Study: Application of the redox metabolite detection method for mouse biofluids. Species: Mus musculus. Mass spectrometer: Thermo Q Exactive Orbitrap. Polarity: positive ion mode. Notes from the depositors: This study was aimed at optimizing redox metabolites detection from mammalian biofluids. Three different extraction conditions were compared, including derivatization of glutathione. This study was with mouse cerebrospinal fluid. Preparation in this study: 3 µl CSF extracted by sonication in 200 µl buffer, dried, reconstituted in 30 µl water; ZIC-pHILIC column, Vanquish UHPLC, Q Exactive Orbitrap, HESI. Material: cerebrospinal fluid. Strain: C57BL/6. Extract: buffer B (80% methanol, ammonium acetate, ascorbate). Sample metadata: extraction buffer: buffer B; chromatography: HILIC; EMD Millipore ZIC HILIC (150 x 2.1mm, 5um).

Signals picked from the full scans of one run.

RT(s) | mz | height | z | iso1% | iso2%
8 | 75.102 | 1.0e5 | - | - | -
8 | 158.190 | 3.7e4 | - | - | -
8 | 389.396 | 3.3e4 | - | - | -
8 | 741.678 | 2.9e4 | - | - | -
10 | 752.512 | 4.0e4 | - | - | -
10 | 527.434 | 3.2e4 | - | - | -
10 | 483.408 | 2.5e4 | - | - | -
11 | 253.179 | 3.8e4 | - | - | -
11 | 410.186 | 3.2e4 | - | - | -
13 | 367.211 | 2.8e4 | - | - | -
13 | 251.070 | 2.6e4 | - | - | -
14 | 125.096 | 3.6e4 | - | - | -
14 | 91.054 | 3.4e4 | - | - | -
14 | 392.373 | 3.4e4 | - | - | -
14 | 460.364 | 3.1e4 | - | - | -
16 | 520.485 | 3.6e4 | - | - | -
16 | 118.086 | 2.9e4 | - | - | -
16 | 658.508 | 2.8e4 | - | - | -
16 | 74.084 | 2.4e4 | - | - | -
17 | 211.169 | 3.3e4 | - | - | -
17 | 143.107 | 2.5e4 | - | - | -
19 | 150.112 | 3.8e4 | - | - | -
19 | 769.708 | 3.2e4 | - | - | -
20 | 825.771 | 4.4e4 | - | - | -
20 | 517.388 | 3.7e4 | - | - | -
20 | 150.128 | 3.6e4 | - | - | -
20 | 289.273 | 3.3e4 | - | - | -
20 | 561.414 | 2.6e4 | - | - | -
20 | 238.200 | 2.5e4 | - | - | -
20 | 120.089 | 2.3e4 | - | - | -
22 | 123.117 | 3.8e4 | - | - | -
22 | 371.162 | 3.4e4 | - | - | -
22 | 193.122 | 2.8e4 | - | - | -
22 | 411.178 | 2.4e4 | - | - | -
22 | 117.110 | 2.2e4 | - | - | -
23 | 797.740 | 3.8e4 | - | - | -
23 | 126.055 | 3.4e4 | - | - | -
23 | 314.147 | 2.6e4 | - | - | -
25 | 332.999 | 2.9e4 | - | - | -
26 | 835.756 | 4.4e4 | - | - | -
26 | 853.801 | 3.3e4 | - | - | -
26 | 203.143 | 2.9e4 | - | - | -
26 | 188.130 | 2.8e4 | - | - | -
28 | 378.260 | 4.0e4 | - | - | -
28 | 115.075 | 3.4e4 | - | - | -
28 | 179.043 | 3.3e4 | - | - | -
28 | 483.408 | 2.9e4 | - | - | -
28 | 172.097 | 2.4e4 | - | - | -
29 | 124.039 | 3.7e4 | - | - | -
31 | 136.112 | 2.5e4 | - | - | -
31 | 304.205 | 2.3e4 | - | - | -
33 | 422.337 | 3.2e4 | - | - | -
33 | 574.494 | 3.0e4 | - | - | -
33 | 279.180 | 2.5e4 | - | - | -
34 | 151.012 | 3.3e4 | - | - | -
34 | 180.159 | 2.4e4 | - | - | -
34 | 103.955 | 2.3e4 | - | - | -
36 | 863.786 | 4.6e4 | - | - | -
36 | 185.117 | 3.0e4 | - | - | -
36 | 127.123 | 2.9e4 | - | - | -
36 | 362.369 | 2.7e4 | - | - | -
36 | 208.191 | 2.4e4 | - | - | -
36 | 127.086 | 2.3e4 | - | - | -
36 | 891.818 | 2.3e4 | - | - | -
39 | 139.075 | 3.2e4 | - | - | -
40 | 355.284 | 4.2e4 | - | - | -
40 | 480.234 | 3.4e4 | - | - | -
40 | 169.122 | 3.0e4 | - | - | -
40 | 161.165 | 2.7e4 | - | - | -
42 | 74.060 | 2.2e4 | - | - | -
43 | 357.282 | 4.3e4 | - | - | -
43 | 322.910 | 3.1e4 | - | - | -
43 | 201.233 | 2.3e4 | - | - | -
45 | 358.980 | 4.1e4 | - | - | -
45 | 138.091 | 3.4e4 | - | - | -
45 | 145.142 | 2.6e4 | - | - | -
45 | 364.136 | 2.1e4 | - | - | -
46 | 872.767 | 3.4e4 | - | - | -
46 | 417.040 | 3.1e4 | - | - | -
46 | 127.112 | 2.6e4 | - | - | -
46 | 314.147 | 2.5e4 | - | - | -
48 | 177.055 | 3.3e4 | - | - | -
48 | 206.067 | 3.2e4 | - | - | -
48 | 389.397 | 2.5e4 | - | - | -
49 | 866.812 | 3.5e4 | - | - | -
49 | 247.226 | 3.4e4 | - | - | -
49 | 371.162 | 2.3e4 | - | - | -
49 | 411.178 | 2.2e4 | - | - | -
51 | 150.027 | 3.7e4 | - | - | -
51 | 428.336 | 2.9e4 | - | - | -
51 | 178.131 | 2.6e4 | - | - | -
51 | 224.185 | 2.6e4 | - | - | -
52 | 588.446 | 3.4e4 | - | - | -
52 | 860.767 | 2.6e4 | - | - | -
52 | 197.154 | 2.1e4 | - | - | -
54 | 75.102 | 7.2e4 | - | - | -
54 | 354.123 | 5.0e4 | - | - | -
54 | 616.477 | 4.0e4 | - | - | -
54 | 958.877 | 3.1e4 | - | - | -
54 | 125.096 | 3.1e4 | - | - | -
54 | 413.340 | 2.9e4 | - | - | -
54 | 540.447 | 2.9e4 | - | - | -
54 | 337.143 | 2.5e4 | - | - | -
54 | 256.175 | 2.5e4 | - | - | -
54 | 658.509 | 2.4e4 | - | - | -
54 | 477.325 | 2.2e4 | - | - | -
55 | 193.122 | 2.5e4 | - | - | -
57 | 926.813 | 3.9e4 | - | - | -
57 | 250.891 | 2.9e4 | - | - | -
57 | 226.097 | 2.9e4 | - | - | -
57 | 172.141 | 2.3e4 | - | - | -
58 | 392.373 | 2.7e4 | - | - | -
60 | 285.200 | 3.9e4 | - | - | -
60 | 158.190 | 3.5e4 | - | - | -
60 | 344.892 | 3.3e4 | - | - | -
60 | 122.060 | 3.1e4 | - | - | -
60 | 769.708 | 3.0e4 | - | - | -
60 | 291.252 | 3.0e4 | - | - | -
60 | 200.201 | 2.5e4 | - | - | -
60 | 142.086 | 2.5e4 | - | - | -
61 | 782.720 | 4.1e4 | - | - | -
61 | 337.296 | 3.9e4 | - | - | -
61 | 710.627 | 2.9e4 | - | - | -
61 | 203.143 | 2.8e4 | - | - | -
61 | 847.755 | 2.8e4 | - | - | -
61 | 205.137 | 2.7e4 | - | - | -
61 | 198.112 | 2.6e4 | - | - | -
63 | 223.063 | 2.9e4 | - | - | -
63 | 685.202 | 2.8e4 | 1 | 69 | -
63 | 96.044 | 2.2e4 | - | - | -
66 | 75.102 | 5.6e4 | - | - | -
66 | 167.081 | 2.7e4 | - | - | -
66 | 140.118 | 2.4e4 | - | - | -
67 | 139.075 | 2.8e4 | - | - | -
67 | 89.107 | 2.7e4 | - | - | -
67 | 522.281 | 2.6e4 | - | - | -
69 | 244.190 | 3.4e4 | - | - | -
69 | 279.180 | 3.1e4 | - | - | -
69 | 521.439 | 2.7e4 | - | - | -
69 | 422.337 | 2.6e4 | - | - | -
69 | 384.310 | 2.5e4 | - | - | -
69 | 191.128 | 2.4e4 | - | - | -
70 | 358.201 | 4.4e4 | - | - | -
70 | 839.786 | 3.6e4 | - | - | -
70 | 588.446 | 3.1e4 | - | - | -
70 | 118.068 | 2.8e4 | - | - | -
70 | 172.141 | 2.5e4 | - | - | -
70 | 235.180 | 2.3e4 | - | - | -
72 | 305.171 | 3.1e4 | - | - | -
72 | 181.122 | 2.6e4 | - | - | -
73 | 200.164 | 4.1e4 | - | - | -
73 | 853.801 | 3.4e4 | - | - | -
73 | 143.107 | 3.4e4 | - | - | -
73 | 516.389 | 2.5e4 | - | - | -
76 | 370.431 | 3.7e4 | - | - | -
76 | 203.143 | 2.8e4 | - | - | -
76 | 251.070 | 2.6e4 | - | - | -
76 | 183.102 | 2.5e4 | - | - | -
76 | 294.263 | 2.4e4 | - | - | -
76 | 154.086 | 2.2e4 | - | - | -
76 | 180.159 | 2.1e4 | - | - | -
78 | 408.272 | 5.9e4 | - | - | -
78 | 738.659 | 4.2e4 | - | - | -
78 | 211.169 | 3.3e4 | - | - | -
78 | 436.399 | 2.4e4 | - | - | -
78 | 392.167 | 2.4e4 | - | - | -
78 | 169.086 | 2.2e4 | - | - | -
79 | 240.142 | 3.0e4 | - | - | -
81 | 392.373 | 2.6e4 | - | - | -
82 | 685.615 | 3.3e4 | - | - | -
82 | 417.040 | 2.9e4 | 3 | 99 | -
82 | 74.060 | 2.6e4 | - | - | -
82 | 376.059 | 2.5e4 | - | - | -
84 | 164.067 | 4.0e4 | - | - | -
84 | 124.112 | 3.4e4 | - | - | -
84 | 759.220 | 2.9e4 | - | - | -
84 | 535.265 | 2.8e4 | - | - | -
84 | 172.097 | 2.7e4 | - | - | -
84 | 344.892 | 2.6e4 | - | - | -
84 | 332.999 | 2.3e4 | - | - | -
84 | 527.434 | 2.3e4 | - | - | -
84 | 138.055 | 2.1e4 | - | - | -
85 | 811.755 | 3.3e4 | - | - | -
85 | 317.149 | 3.0e4 | - | - | -
85 | 710.627 | 3.0e4 | - | - | -
85 | 337.143 | 2.8e4 | - | - | -
85 | 319.284 | 2.6e4 | - | - | -
85 | 510.436 | 2.4e4 | - | - | -
85 | 156.102 | 2.1e4 | - | - | -
85 | 208.191 | 2.0e4 | - | - | -
87 | 540.446 | 2.7e4 | - | - | -
87 | 304.205 | 2.6e4 | - | - | -
87 | 404.236 | 2.5e4 | - | - | -
87 | 376.305 | 2.1e4 | - | - | -
87 | 767.692 | 2.1e4 | - | - | -
88 | 168.123 | 3.1e4 | - | - | -
88 | 126.055 | 2.6e4 | - | - | -
90 | 461.272 | 3.8e4 | - | - | -
90 | 118.068 | 2.5e4 | - | - | -
90 | 277.237 | 2.5e4 | - | - | -
